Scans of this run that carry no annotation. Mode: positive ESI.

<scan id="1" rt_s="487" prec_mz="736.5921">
<mz_values>734.509 734.201 733.524 663.464 635.454 619.460 611.935 586.642 533.423 485.274 482.312 449.199 377.225 375.201 323.138 320.257 170.032 91.058</mz_values>
<intensity_values>99.1 66.6 100.0 49.1 50.0 59.6 49.1 50.9 50.0 65.8 77.2 60.5 50.0 49.1 50.0 69.3 49.1 50.9</intensity_values>
</scan>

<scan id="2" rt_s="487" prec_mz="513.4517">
<mz_values>511.392 505.489 482.849 470.376 453.347 433.363 379.299 375.686 277.125 275.123 274.121 259.132 235.136 229.110 204.106 167.104 149.099 117.070</mz_values>
<intensity_values>100.0 62.0 46.8 55.7 53.2 46.8 51.9 67.1 54.4 53.2 45.6 51.9 63.3 57.0 49.4 79.8 49.4 43.0</intensity_values>
</scan>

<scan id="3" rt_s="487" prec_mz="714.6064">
<mz_values>712.516 711.521 699.470 577.402 461.255 459.283 435.241 431.278 429.260 403.245 402.223 401.225 347.220 333.164 263.254 262.253 250.247 107.086</mz_values>
<intensity_values>78.2 52.8 52.1 47.8 44.1 51.5 41.6 57.7 53.4 75.1 48.4 100.0 40.4 54.0 49.1 63.3 49.1 41.0</intensity_values>
</scan>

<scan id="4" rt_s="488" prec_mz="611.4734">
<mz_values>609.911 609.748 609.420 609.165 609.085 608.888 608.749 608.451 607.139 554.891 478.387 130.988</mz_values>
<intensity_values>10.3 34.2 59.5 9.4 100.0 9.0 56.4 21.9 10.8 9.7 9.4 10.4</intensity_values>
</scan>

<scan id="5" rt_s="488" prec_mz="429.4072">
<mz_values>426.364 411.360 393.350 253.197 213.164 201.129 189.165 175.113 173.133 163.114 161.094 159.118 157.103 145.101 143.086 141.069 135.114 135.078</mz_values>
<intensity_values>25.4 100.0 61.2 27.2 27.4 41.9 32.8 51.5 31.0 25.4 26.2 32.0 31.7 37.3 34.0 23.9 32.2 35.5</intensity_values>
</scan>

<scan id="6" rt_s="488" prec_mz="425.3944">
<mz_values>411.363 317.249 253.191 243.200 229.160 209.131 199.143 187.109 161.131 159.117 157.103 145.099 142.072 135.117 133.106 107.045 95.052 90.962</mz_values>
<intensity_values>86.5 49.0 80.2 52.1 50.0 66.7 67.7 50.0 47.9 100.0 47.9 83.3 50.0 52.1 59.4 53.2 50.0 49.0</intensity_values>
</scan>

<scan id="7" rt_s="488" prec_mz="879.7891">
<mz_values>877.614 876.628 876.574 875.606 875.569 809.585 808.586 591.343 470.375 469.360 453.359 452.357 451.355 429.366 265.960 209.120 187.114 133.109</mz_values>
<intensity_values>11.3 5.4 6.0 6.3 4.9 5.7 6.7 4.6 6.4 8.6 5.1 44.1 100.0 3.6 6.1 3.7 3.6 3.6</intensity_values>
</scan>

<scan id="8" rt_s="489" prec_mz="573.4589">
<mz_values>571.450 571.393 516.387 489.353 319.183 318.178 317.172 315.152 298.840 292.164 291.161 289.134 288.209 279.993 249.149 233.112 169.952 129.984</mz_values>
<intensity_values>4.0 4.8 2.9 4.5 9.8 26.5 100.0 7.5 3.2 4.2 3.0 3.5 3.4 2.9 2.8 3.8 2.8 3.3</intensity_values>
</scan>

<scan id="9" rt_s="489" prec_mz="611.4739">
<mz_values>609.758 609.422 609.085 608.757</mz_values>
<intensity_values>26.8 83.6 100.0 73.5</intensity_values>
</scan>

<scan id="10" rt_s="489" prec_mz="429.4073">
<mz_values>411.362 393.346 175.129 175.110 165.126 163.109 159.115 158.964 157.101 156.096 149.093 147.116 135.124 121.100 121.066 107.086 105.070 91.058</mz_values>
<intensity_values>100.0 52.5 33.8 54.9 46.4 80.1 35.0 38.2 53.7 41.1 32.5 38.6 37.0 42.7 35.0 41.9 33.3 36.6</intensity_values>
</scan>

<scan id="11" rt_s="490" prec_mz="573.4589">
<mz_values>571.450 571.402 319.178 318.177 317.173 315.193 315.157</mz_values>
<intensity_values>3.2 2.6 4.1 32.0 100.0 2.0 2.7</intensity_values>
</scan>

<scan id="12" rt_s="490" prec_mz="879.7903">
<mz_values>877.582 875.656 837.581 815.599 814.535 809.587 808.589 625.448 597.374 548.338 521.404 452.360 451.354 351.219 318.167 250.875 247.147 158.963</mz_values>
<intensity_values>42.3 17.6 12.4 12.6 13.3 19.1 14.4 15.5 18.0 13.1 12.4 36.9 100.0 13.5 11.9 12.4 13.5 17.6</intensity_values>
</scan>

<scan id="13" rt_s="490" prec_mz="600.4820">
<mz_values>598.442 598.397 597.459 487.324 387.267 371.250 369.263 347.215 345.203 345.034 318.177 317.170 315.153 301.155 233.117 185.131 173.154 115.111</mz_values>
<intensity_values>19.1 24.0 30.6 17.4 16.9 23.5 16.7 20.0 100.0 22.4 27.1 79.5 16.7 16.0 17.9 21.2 74.8 16.7</intensity_values>
</scan>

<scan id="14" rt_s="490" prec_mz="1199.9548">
<mz_values>1197.825 884.459 676.531 648.387 605.361 589.407 559.279 547.272 497.314 443.307 403.287 366.158 359.017 323.159 319.196 226.950 157.010 136.006</mz_values>
<intensity_values>73.7 59.2 67.1 65.8 61.8 61.8 59.2 59.2 61.8 77.6 68.4 59.2 65.8 59.2 67.1 100.0 59.2 61.8</intensity_values>
</scan>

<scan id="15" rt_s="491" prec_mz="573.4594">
<mz_values>571.454 571.406 319.183 318.175 317.173 316.155 291.154 289.139 167.108</mz_values>
<intensity_values>2.4 3.4 4.4 25.5 100.0 3.4 2.2 2.4 2.2</intensity_values>
</scan>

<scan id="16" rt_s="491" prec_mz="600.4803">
<mz_values>598.471 597.462 597.412 537.419 535.399 531.388 387.266 365.141 347.186 346.208 345.203 318.179 317.172 315.156 233.170 231.199 185.137 173.154</mz_values>
<intensity_values>13.0 26.4 16.7 12.3 12.4 26.2 14.6 14.6 13.2 22.4 100.0 20.5 99.4 19.2 12.1 14.6 25.9 37.0</intensity_values>
</scan>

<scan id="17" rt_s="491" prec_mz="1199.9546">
<mz_values>1197.824 761.951 741.853 629.454 566.883 504.288 445.329 445.205 424.186 417.228 333.958 317.170 289.144 265.969 252.124 226.763 191.104 101.057</mz_values>
<intensity_values>100.0 71.1 60.6 60.6 86.9 67.1 69.7 57.9 59.2 90.8 61.9 85.6 61.9 75.0 68.5 64.5 65.8 67.1</intensity_values>
</scan>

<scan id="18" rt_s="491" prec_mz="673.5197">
<mz_values>671.445 489.374 467.763 420.247 419.238 418.222 417.225 416.212 391.235 379.253 361.236 345.245 319.148 317.170 265.962 261.145 249.144 217.126</mz_values>
<intensity_values>32.3 16.3 15.0 14.7 46.7 26.2 100.0 17.3 15.2 17.1 22.6 14.4 18.9 45.1 18.4 30.4 17.1 14.4</intensity_values>
</scan>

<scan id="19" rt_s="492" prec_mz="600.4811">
<mz_values>598.467 598.428 597.484 597.434 545.374 503.355 429.288 427.305 347.216 346.206 345.202 318.176 317.174 289.237 233.080 217.120 199.112 173.153</mz_values>
<intensity_values>3.7 5.0 4.7 4.0 4.3 3.9 4.1 4.1 5.1 4.9 23.4 19.7 100.0 5.6 4.1 3.7 5.6 5.5</intensity_values>
</scan>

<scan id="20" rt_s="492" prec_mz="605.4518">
<mz_values>603.534 603.420 545.389 493.280 469.337 347.220 333.171 321.163 317.175 311.236 307.176 265.962 225.080 199.047 189.075 179.071 151.072 133.066</mz_values>
<intensity_values>21.0 100.0 32.2 30.0 34.8 53.6 24.3 30.3 23.2 20.6 24.3 52.8 56.6 20.2 22.9 48.7 21.0 28.8</intensity_values>
</scan>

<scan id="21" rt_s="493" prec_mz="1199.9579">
<mz_values>1196.875 1042.588 937.117 852.598 728.299 646.471 623.476 593.352 478.151 469.313 466.525 417.264 406.954 402.972 264.249 226.949 216.219 131.089</mz_values>
<intensity_values>84.6 78.4 80.0 72.3 92.3 80.0 72.3 75.4 81.5 81.5 76.9 81.5 87.7 98.5 72.3 95.4 100.0 72.3</intensity_values>
</scan>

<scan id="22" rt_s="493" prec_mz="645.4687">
<mz_values>645.470 643.943 643.453 642.527 642.446 612.423 611.928 611.426 611.042 393.216 391.246 362.205 361.199 347.216 318.183 315.152 304.974 236.982</mz_values>
<intensity_values>100.0 16.2 75.6 24.1 15.4 56.1 60.0 68.2 9.5 10.9 14.1 10.1 24.9 12.9 10.6 9.8 12.4 9.6</intensity_values>
</scan>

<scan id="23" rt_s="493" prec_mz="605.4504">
<mz_values>603.420 602.445 545.377 493.276 434.263 433.246 348.223 347.217 321.171 318.180 299.163 267.150 249.114 225.077 207.063 179.070 161.061 133.065</mz_values>
<intensity_values>86.4 45.0 100.0 39.8 45.0 63.9 56.6 66.0 40.3 38.7 38.2 38.7 41.3 83.7 63.4 96.9 73.8 47.1</intensity_values>
</scan>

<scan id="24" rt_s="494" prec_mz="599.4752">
<mz_values>597.430 597.416 596.928 596.402 359.183 347.220 345.206 343.185 320.188 319.191 318.174 317.173 315.157 255.162 183.923 179.074 173.090 167.115</mz_values>
<intensity_values>7.6 4.1 4.3 8.2 3.6 4.2 5.1 4.4 3.9 4.9 23.5 100.0 5.0 3.9 3.7 3.9 3.7 5.0</intensity_values>
</scan>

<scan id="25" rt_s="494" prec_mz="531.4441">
<mz_values>511.341 510.370 487.364 485.308 466.366 338.223 276.166 275.162 272.983 262.145 261.147 247.091 237.214 189.130 121.091 109.101 105.068 97.067</mz_values>
<intensity_values>4.1 3.9 4.0 3.7 5.9 3.6 18.4 100.0 3.7 4.9 13.6 4.1 3.5 3.6 3.6 4.5 3.7 4.4</intensity_values>
</scan>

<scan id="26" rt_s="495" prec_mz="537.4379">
<mz_values>535.395 534.406 516.467 471.387 471.338 370.212 369.205 353.761 319.296 303.115 291.210 279.158 268.752 191.112 169.116 162.938 103.052 81.071</mz_values>
<intensity_values>100.0 11.9 14.4 14.4 18.0 14.1 12.4 12.2 13.0 12.2 11.9 16.6 11.9 13.3 15.5 13.8 11.6 13.8</intensity_values>
</scan>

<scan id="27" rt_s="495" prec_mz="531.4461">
<mz_values>523.782 462.376 447.355 288.154 277.182 277.159 276.167 275.162 261.164 219.096 213.798 161.022 157.100 150.833 131.082 109.106 91.051 86.103</mz_values>
<intensity_values>5.7 5.9 5.5 6.0 6.6 6.7 20.0 100.0 6.4 5.6 5.5 7.0 6.2 5.6 6.7 5.7 5.5 5.5</intensity_values>
</scan>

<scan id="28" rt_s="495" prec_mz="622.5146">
<mz_values>620.929 620.461 619.450 619.364 598.385 561.417 363.212 335.185 317.170 313.273 310.205 237.165 161.032 159.108 128.042 127.041 111.041 109.064</mz_values>
<intensity_values>25.2 61.3 86.5 23.9 21.0 21.8 26.0 100.0 31.9 27.3 21.4 21.0 20.6 21.8 22.3 23.5 31.5 22.7</intensity_values>
</scan>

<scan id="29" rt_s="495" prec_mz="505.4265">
<mz_values>503.422 503.297 463.390 463.262 460.847 440.225 390.176 262.175 252.870 249.136 248.127 247.128 246.076 191.060 184.893 153.051 147.119 72.004</mz_values>
<intensity_values>73.4 100.0 62.5 68.8 67.2 68.8 85.9 75.0 82.8 62.5 60.9 82.8 60.9 60.9 75.0 64.0 78.1 75.0</intensity_values>
</scan>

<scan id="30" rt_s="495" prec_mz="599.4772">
<mz_values>597.433 597.412 596.902 596.426 596.392 365.127 347.220 345.207 333.150 319.147 318.224 318.175 317.172 315.823 265.178 226.948 226.095 145.122</mz_values>
<intensity_values>21.5 11.7 26.5 11.0 10.7 9.3 10.9 20.5 7.9 11.3 8.6 12.7 100.0 8.2 8.0 7.4 8.0 8.6</intensity_values>
</scan>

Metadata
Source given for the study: LapTop
Acquired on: maXis
Study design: 47 runs from 96-well plate positions, measured on a maXis instrument.
Data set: LapTop v2
Repository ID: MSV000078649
